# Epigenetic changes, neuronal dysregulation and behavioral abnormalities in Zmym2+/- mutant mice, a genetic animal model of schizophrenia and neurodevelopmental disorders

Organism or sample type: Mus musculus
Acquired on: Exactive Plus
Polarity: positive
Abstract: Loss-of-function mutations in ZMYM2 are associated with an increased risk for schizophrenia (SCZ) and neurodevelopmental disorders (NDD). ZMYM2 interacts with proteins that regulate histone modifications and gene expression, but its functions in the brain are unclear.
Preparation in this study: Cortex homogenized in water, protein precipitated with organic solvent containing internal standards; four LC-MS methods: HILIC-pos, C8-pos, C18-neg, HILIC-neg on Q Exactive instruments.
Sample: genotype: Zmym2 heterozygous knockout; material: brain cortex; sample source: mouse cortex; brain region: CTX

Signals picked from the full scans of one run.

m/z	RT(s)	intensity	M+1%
742.639	358	1.0e6	-
359.316	358	5.8e8	23
376.342	358	2.6e8	23
341.305	358	2.1e8	23
267.268	358	2.0e7	20
741.612	358	9.1e6	16
397.271	358	5.7e6	23
801.576	358	9.2e5	55
381.297	358	1.9e8	23
391.361	358	5.2e6	17
249.258	358	3.5e6	22
368.425	358	2.0e6	-
466.275	358	1.7e6	28
350.306	358	8.5e5	-
449.285	359	1.0e6	-
443.268	359	8.7e5	-
595.383	363	9.8e5	22
594.380	364	2.6e6	-
391.284	368	9.7e6	26
413.266	368	3.6e6	26
422.327	368	1.5e6	28
336.326	369	1.2e6	24
371.316	374	3.7e6	25
393.298	374	1.3e6	23
353.267	383	1.2e6	-
365.303	387	1.2e6	23
573.406	395	1.1e6	34
360.324	396	1.9e7	24
369.384	396	9.1e6	26
697.658	396	1.9e6	50
376.298	396	1.2e6	26
551.424	396	9.9e5	-
338.342	396	7.2e7	24
675.676	396	2.2e6	51
778.632	397	9.1e5	49
746.663	398	9.6e5	50
404.374	399	3.3e6	27
622.445	399	1.4e7	35
409.329	399	1.4e7	26
387.347	399	4.9e6	25
369.336	399	1.4e6	27
418.389	399	8.4e5	26
827.638	399	8.1e5	54
450.358	403	5.2e6	31
419.316	403	2.8e7	28
441.298	403	1.3e7	30
477.369	403	1.3e6	29
859.606	405	1.1e6	-
654.380	405	7.9e5	-
457.272	406	1.2e6	30
439.355	415	1.4e6	30
433.332	421	8.6e5	-
340.358	430	1.2e6	23
366.374	435	1.1e6	27
437.361	439	2.1e6	27
447.347	443	1.4e6	31
469.329	443	8.6e5	-
236.072	448	1.1e7	-
369.352	450	8.7e7	29
409.344	450	3.7e6	29
795.699	450	8.3e5	-
531.408	455	4.3e6	33
564.430	457	2.1e6	33
884.545	461	1.3e6	57
237.075	463	1.1e6	-
678.507	467	1.0e6	41
441.298	473	1.3e6	28
465.392	477	1.4e6	29
919.494	479	8.6e5	95
657.235	479	1.3e6	32
880.513	485	2.3e6	57
778.538	485	9.4e5	49
730.538	488	1.2e6	44
754.538	489	1.0e6	48
804.554	495	3.5e6	51
762.507	496	1.4e6	48
536.165	498	4.5e6	44
796.506	498	1.1e6	42
706.538	499	1.0e8	43
728.519	499	1.4e7	42
780.553	499	6.1e6	49
813.497	499	2.8e6	47
738.506	499	1.3e6	46
744.493	499	8.1e5	35
773.945	500	3.4e6	82
900.555	500	1.6e6	57
366.139	500	1.1e6	16
802.535	500	1.0e6	-
878.568	500	5.9e6	58
836.522	500	3.3e6	55
550.628	500	1.3e6	50
808.512	501	1.6e6	54
792.553	501	1.1e6	52
703.575	501	1.5e7	44
725.556	501	3.5e6	44
599.503	502	4.4e6	41
859.533	502	2.4e6	49
876.559	503	8.2e6	51
881.515	503	2.4e6	58
903.496	503	9.1e5	48
854.569	504	1.0e7	57
831.573	504	2.7e6	27
812.522	504	2.4e6	47
788.520	504	1.9e6	51
830.569	504	4.8e6	-
725.517	504	4.3e6	46
756.550	504	2.7e6	45
768.554	504	1.5e6	47
748.569	504	1.1e6	49
720.562	504	8.2e5	46
839.512	508	3.2e6	46
822.523	508	1.2e6	44
732.554	509	1.6e8	45
754.535	509	1.8e7	45
755.036	509	9.4e5	21
808.566	509	1.7e6	52
728.604	509	1.2e6	-
770.509	509	9.1e5	48
560.501	509	2.7e6	40
596.597	509	2.0e6	45
740.545	509	1.9e6	47
520.509	509	1.3e6	37
834.528	510	4.1e6	49
538.519	510	3.3e6	37
902.575	511	6.7e6	50
751.571	511	4.5e6	51
625.519	511	3.2e6	44
907.530	511	2.0e6	59
729.590	511	2.6e7	47
885.547	511	3.9e6	39
884.543	512	4.2e6	-
751.533	512	1.3e6	52
742.534	513	3.3e6	48
791.544	513	9.7e5	75
705.590	513	9.1e5	-
720.554	513	4.8e7	41
766.580	513	5.0e6	50
913.529	513	1.6e6	55
794.569	513	1.1e6	49
810.525	513	1.0e6	50
828.550	514	1.9e7	52
856.585	514	1.4e6	-
744.598	514	5.7e6	47
844.524	514	1.0e6	48
806.569	515	4.5e8	51
726.587	515	1.5e6	54
817.558	515	8.7e5	92
814.536	515	8.3e5	-
864.621	515	8.9e5	-
764.522	516	1.1e8	50
786.504	516	8.1e6	53
717.589	516	1.9e6	50
532.439	516	9.4e5	48
760.575	517	2.0e7	-
758.569	518	1.6e8	47
780.551	518	7.3e6	49
761.578	518	3.8e6	-
716.522	518	3.3e6	47
692.558	518	2.4e6	40
782.569	519	6.0e8	49
740.522	519	3.3e7	45
762.503	519	2.5e6	51
793.558	519	2.0e6	108
820.524	519	1.2e6	60
804.550	520	2.8e7	51
564.535	520	1.9e7	40
840.622	520	1.1e6	-
546.524	520	5.9e6	50
805.053	520	1.7e6	-
872.540	520	9.5e5	-
889.529	521	1.9e6	47
586.517	521	5.0e6	39
772.528	521	2.1e6	56
746.570	522	3.0e7	47
767.566	522	1.3e6	-
769.554	522	1.1e6	-
537.536	523	3.9e6	38
577.519	523	2.7e6	41
766.561	523	2.5e6	-
832.585	523	1.1e8	53
790.538	523	3.7e7	50
854.567	523	7.2e6	49
812.519	523	4.0e6	47
762.529	524	4.7e6	50
710.592	524	1.1e6	55
750.585	524	1.0e7	48
728.604	524	8.5e6	42
882.601	525	1.4e6	-
830.567	525	3.3e6	48
840.554	525	7.0e6	43
748.527	525	1.7e6	53
841.527	525	1.0e6	53
883.603	525	8.9e5	-
785.588	526	1.7e7	29
742.535	526	2.6e6	39
718.574	526	2.2e6	54
756.550	526	2.9e7	44
745.558	526	4.5e6	-
757.055	526	2.2e6	-
824.539	526	1.2e6	39
